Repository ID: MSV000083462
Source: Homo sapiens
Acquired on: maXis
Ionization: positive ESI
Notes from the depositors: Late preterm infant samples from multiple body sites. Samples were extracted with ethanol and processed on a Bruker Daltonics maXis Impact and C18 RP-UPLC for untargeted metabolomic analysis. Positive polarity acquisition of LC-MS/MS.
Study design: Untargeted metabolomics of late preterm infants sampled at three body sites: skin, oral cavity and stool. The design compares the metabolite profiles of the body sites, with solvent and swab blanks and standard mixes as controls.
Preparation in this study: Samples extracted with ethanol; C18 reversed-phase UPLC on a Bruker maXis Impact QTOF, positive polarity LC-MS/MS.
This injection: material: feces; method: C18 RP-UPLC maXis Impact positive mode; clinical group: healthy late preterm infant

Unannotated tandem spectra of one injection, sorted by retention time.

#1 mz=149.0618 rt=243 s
mz 77.040 intens 190
mz 95.051 intens 263
mz 105.037 intens 999
mz 106.039 intens 67
mz 149.061 intens 120

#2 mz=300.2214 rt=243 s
mz 85.030 intens 999
mz 105.035 intens 270
mz 106.038 intens 45
mz 107.088 intens 49
mz 111.119 intens 98
mz 119.089 intens 47
mz 137.098 intens 55
mz 139.114 intens 177
mz 144.101 intens 90
mz 145.105 intens 75
mz 147.117 intens 44
mz 149.062 intens 750
mz 150.065 intens 115
mz 171.067 intens 42
mz 197.134 intens 44
mz 241.147 intens 140
mz 255.118 intens 68
mz 300.220 intens 169

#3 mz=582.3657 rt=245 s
mz 73.031 intens 132
mz 80.056 intens 117
mz 87.046 intens 159
mz 89.062 intens 655
mz 102.070 intens 375
mz 124.084 intens 282
mz 126.024 intens 138
mz 133.088 intens 999
mz 146.098 intens 144
mz 155.101 intens 112
mz 177.117 intens 283
mz 246.983 intens 217
mz 267.161 intens 201
mz 337.110 intens 165
mz 337.258 intens 122
mz 338.264 intens 156
mz 469.165 intens 113
mz 487.176 intens 153

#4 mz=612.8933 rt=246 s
mz 73.031 intens 63
mz 80.056 intens 61
mz 87.047 intens 86
mz 89.062 intens 626
mz 102.070 intens 87
mz 124.083 intens 163
mz 131.072 intens 64
mz 133.088 intens 999
mz 134.091 intens 59
mz 144.078 intens 70
mz 146.098 intens 50
mz 155.103 intens 151
mz 166.094 intens 56
mz 177.115 intens 369
mz 178.117 intens 45
mz 181.054 intens 58
mz 221.142 intens 88
mz 611.344 intens 171

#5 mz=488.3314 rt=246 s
mz 79.057 intens 79
mz 81.072 intens 117
mz 85.031 intens 49
mz 99.081 intens 25
mz 109.067 intens 75
mz 127.078 intens 327
mz 128.080 intens 34
mz 144.105 intens 88
mz 145.053 intens 31
mz 145.104 intens 23
mz 151.116 intens 32
mz 159.120 intens 34
mz 169.091 intens 27
mz 253.112 intens 37
mz 271.122 intens 35
mz 297.126 intens 28
mz 486.315 intens 36
mz 488.333 intens 999

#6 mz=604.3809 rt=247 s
mz 80.057 intens 113
mz 87.046 intens 185
mz 89.061 intens 553
mz 102.068 intens 249
mz 124.083 intens 176
mz 126.056 intens 206
mz 133.089 intens 999
mz 138.058 intens 157
mz 146.095 intens 125
mz 155.104 intens 206
mz 177.116 intens 273
mz 186.078 intens 123
mz 204.088 intens 260
mz 283.246 intens 103
mz 299.143 intens 144
mz 303.145 intens 105
mz 337.105 intens 147
mz 365.146 intens 274

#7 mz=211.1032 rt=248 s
mz 77.042 intens 83
mz 95.053 intens 107
mz 105.037 intens 999
mz 106.041 intens 73
mz 149.065 intens 456

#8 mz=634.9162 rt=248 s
mz 80.057 intens 52
mz 89.063 intens 560
mz 102.072 intens 103
mz 124.087 intens 168
mz 131.075 intens 118
mz 133.091 intens 999
mz 134.093 intens 121
mz 144.081 intens 83
mz 146.099 intens 60
mz 155.104 intens 111
mz 166.096 intens 87
mz 177.117 intens 380
mz 199.129 intens 63
mz 221.145 intens 141
mz 299.151 intens 76
mz 557.236 intens 53
mz 563.240 intens 76
mz 633.360 intens 102

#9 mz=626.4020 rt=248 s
mz 73.033 intens 54
mz 80.058 intens 52
mz 89.063 intens 222
mz 102.071 intens 133
mz 124.085 intens 81
mz 126.059 intens 69
mz 133.090 intens 430
mz 134.094 intens 49
mz 151.042 intens 105
mz 155.106 intens 66
mz 177.118 intens 165
mz 204.092 intens 85
mz 413.319 intens 54
mz 541.025 intens 92
mz 601.260 intens 48
mz 623.054 intens 999
mz 623.372 intens 49
mz 624.055 intens 246

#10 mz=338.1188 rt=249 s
mz 95.089 intens 358
mz 105.038 intens 785
mz 121.069 intens 383
mz 145.108 intens 409
mz 149.016 intens 350
mz 149.064 intens 479
mz 151.081 intens 313
mz 159.123 intens 483
mz 163.081 intens 313
mz 167.077 intens 501
mz 183.060 intens 310
mz 195.154 intens 446
mz 197.019 intens 608
mz 215.030 intens 354
mz 320.235 intens 468
mz 323.241 intens 350
mz 336.198 intens 940
mz 338.117 intens 999

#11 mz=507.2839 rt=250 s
mz 97.069 intens 165
mz 109.070 intens 162
mz 141.024 intens 168
mz 229.170 intens 47
mz 253.207 intens 82
mz 255.187 intens 51
mz 267.185 intens 61
mz 269.202 intens 73
mz 271.219 intens 222
mz 272.221 intens 54
mz 295.220 intens 290
mz 296.221 intens 64
mz 313.231 intens 762
mz 314.234 intens 210
mz 331.242 intens 999
mz 332.245 intens 251

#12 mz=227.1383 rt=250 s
mz 79.059 intens 67
mz 81.075 intens 79
mz 93.074 intens 113
mz 95.053 intens 153
mz 95.090 intens 151
mz 97.072 intens 70
mz 105.039 intens 999
mz 105.075 intens 162
mz 107.054 intens 77
mz 107.090 intens 138
mz 109.071 intens 76
mz 131.092 intens 90
mz 133.108 intens 84
mz 135.124 intens 126
mz 145.109 intens 151
mz 149.066 intens 564
mz 151.119 intens 73
mz 163.120 intens 99

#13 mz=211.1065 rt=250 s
mz 77.043 intens 54
mz 95.054 intens 127
mz 105.038 intens 999
mz 106.042 intens 62
mz 149.067 intens 569

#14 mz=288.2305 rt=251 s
mz 85.033 intens 999
mz 86.036 intens 43
mz 103.060 intens 46
mz 144.107 intens 83
mz 229.154 intens 104
mz 288.232 intens 219

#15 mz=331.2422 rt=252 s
mz 85.033 intens 54
mz 105.039 intens 264
mz 149.067 intens 999
mz 150.071 intens 105

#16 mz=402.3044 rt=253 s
mz 79.059 intens 41
mz 81.075 intens 78
mz 83.090 intens 40
mz 85.032 intens 71
mz 93.075 intens 66
mz 95.090 intens 84
mz 99.086 intens 54
mz 107.091 intens 96
mz 121.107 intens 222
mz 137.139 intens 56
mz 144.108 intens 123
mz 163.156 intens 488
mz 164.159 intens 77
mz 181.167 intens 186
mz 199.179 intens 109
mz 213.084 intens 47
mz 325.216 intens 41
mz 402.305 intens 999

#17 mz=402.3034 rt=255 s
mz 81.074 intens 94
mz 85.033 intens 113
mz 93.074 intens 80
mz 95.090 intens 67
mz 105.038 intens 91
mz 107.089 intens 156
mz 119.090 intens 72
mz 121.106 intens 286
mz 137.138 intens 80
mz 144.108 intens 108
mz 163.085 intens 102
mz 163.156 intens 388
mz 164.158 intens 60
mz 181.165 intens 209
mz 199.177 intens 126
mz 331.227 intens 62
mz 400.275 intens 60
mz 402.304 intens 999

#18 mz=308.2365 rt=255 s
mz 85.032 intens 51
mz 95.090 intens 57
mz 105.039 intens 58
mz 105.074 intens 77
mz 107.091 intens 87
mz 109.107 intens 84
mz 121.070 intens 80
mz 122.066 intens 86
mz 123.088 intens 52
mz 131.088 intens 59
mz 133.107 intens 65
mz 165.135 intens 49
mz 179.139 intens 188
mz 192.146 intens 80
mz 262.226 intens 205
mz 290.224 intens 835
mz 291.225 intens 192
mz 308.236 intens 999

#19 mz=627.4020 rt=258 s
mz 162.120 intens 142
mz 253.204 intens 223
mz 255.222 intens 709
mz 256.225 intens 136
mz 271.218 intens 401
mz 272.223 intens 115
mz 273.233 intens 179
mz 329.265 intens 114
mz 351.320 intens 345
mz 352.323 intens 118
mz 369.331 intens 470
mz 370.333 intens 140
mz 397.327 intens 579
mz 398.329 intens 110
mz 415.339 intens 999
mz 416.343 intens 250
mz 433.351 intens 123
mz 624.062 intens 201

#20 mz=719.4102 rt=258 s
mz 126.060 intens 369
mz 138.060 intens 111
mz 168.072 intens 54
mz 186.084 intens 79
mz 204.095 intens 999
mz 205.098 intens 93
mz 418.159 intens 42

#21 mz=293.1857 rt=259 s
mz 81.074 intens 98
mz 85.032 intens 82
mz 93.073 intens 117
mz 95.089 intens 92
mz 97.068 intens 105
mz 119.088 intens 106
mz 125.065 intens 234
mz 133.106 intens 119
mz 135.122 intens 121
mz 144.107 intens 98
mz 145.108 intens 83
mz 147.122 intens 112
mz 149.102 intens 89
mz 163.118 intens 177
mz 197.019 intens 114
mz 209.125 intens 86
mz 215.032 intens 141
mz 293.184 intens 999

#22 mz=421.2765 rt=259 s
mz 121.070 intens 463
mz 133.106 intens 320
mz 143.091 intens 325
mz 145.107 intens 534
mz 147.085 intens 441
mz 157.107 intens 421
mz 159.124 intens 378
mz 171.088 intens 415
mz 173.103 intens 403
mz 197.141 intens 518
mz 199.156 intens 313
mz 213.173 intens 353
mz 215.151 intens 323
mz 233.162 intens 397
mz 241.169 intens 386
mz 259.180 intens 423
mz 349.230 intens 450
mz 367.242 intens 999

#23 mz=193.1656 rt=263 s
mz 79.057 intens 138
mz 91.058 intens 364
mz 93.073 intens 298
mz 94.071 intens 145
mz 95.054 intens 122
mz 95.088 intens 86
mz 105.074 intens 468
mz 107.053 intens 154
mz 107.089 intens 578
mz 117.075 intens 114
mz 119.091 intens 217
mz 120.096 intens 102
mz 131.091 intens 78
mz 133.106 intens 324
mz 135.049 intens 126
mz 135.121 intens 999
mz 136.081 intens 405
mz 175.155 intens 78

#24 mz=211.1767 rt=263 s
mz 77.043 intens 74
mz 91.057 intens 54
mz 93.074 intens 121
mz 95.053 intens 115
mz 95.089 intens 55
mz 99.048 intens 63
mz 105.038 intens 999
mz 105.073 intens 44
mz 107.090 intens 135
mz 119.090 intens 58
mz 133.106 intens 89
mz 135.121 intens 191
mz 149.065 intens 544

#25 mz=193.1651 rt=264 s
mz 79.058 intens 182
mz 91.057 intens 606
mz 93.073 intens 389
mz 94.069 intens 129
mz 95.054 intens 87
mz 95.089 intens 91
mz 105.049 intens 145
mz 105.073 intens 400
mz 107.089 intens 866
mz 109.068 intens 78
mz 119.066 intens 152
mz 119.090 intens 281
mz 120.096 intens 138
mz 133.106 intens 401
mz 135.049 intens 102
mz 135.121 intens 999
mz 136.080 intens 263
mz 137.101 intens 78

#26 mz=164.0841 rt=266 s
mz 77.042 intens 224
mz 95.053 intens 334
mz 105.038 intens 999
mz 106.042 intens 78

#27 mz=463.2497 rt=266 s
mz 97.068 intens 267
mz 105.073 intens 124
mz 126.027 intens 106
mz 131.090 intens 109
mz 133.106 intens 956
mz 134.110 intens 105
mz 145.106 intens 281
mz 147.122 intens 153
mz 159.122 intens 148
mz 161.137 intens 95
mz 173.102 intens 640
mz 173.138 intens 528
mz 175.118 intens 117
mz 251.189 intens 245
mz 269.199 intens 999
mz 270.203 intens 159
mz 287.212 intens 135
mz 463.250 intens 226

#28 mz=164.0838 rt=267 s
mz 77.042 intens 187
mz 95.052 intens 291
mz 105.038 intens 999
mz 106.042 intens 67

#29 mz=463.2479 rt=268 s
mz 97.068 intens 133
mz 119.089 intens 130
mz 123.083 intens 144
mz 126.025 intens 141
mz 133.105 intens 999
mz 134.108 intens 138
mz 145.105 intens 262
mz 147.121 intens 169
mz 159.122 intens 153
mz 161.137 intens 133
mz 173.101 intens 460
mz 173.137 intens 479
mz 175.117 intens 158
mz 201.170 intens 147
mz 251.187 intens 195
mz 269.199 intens 728
mz 270.206 intens 194
mz 463.247 intens 179

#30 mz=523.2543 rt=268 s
mz 169.055 intens 59
mz 425.283 intens 999
mz 426.287 intens 304
mz 427.290 intens 47
mz 443.294 intens 265
mz 444.299 intens 79
mz 523.253 intens 388
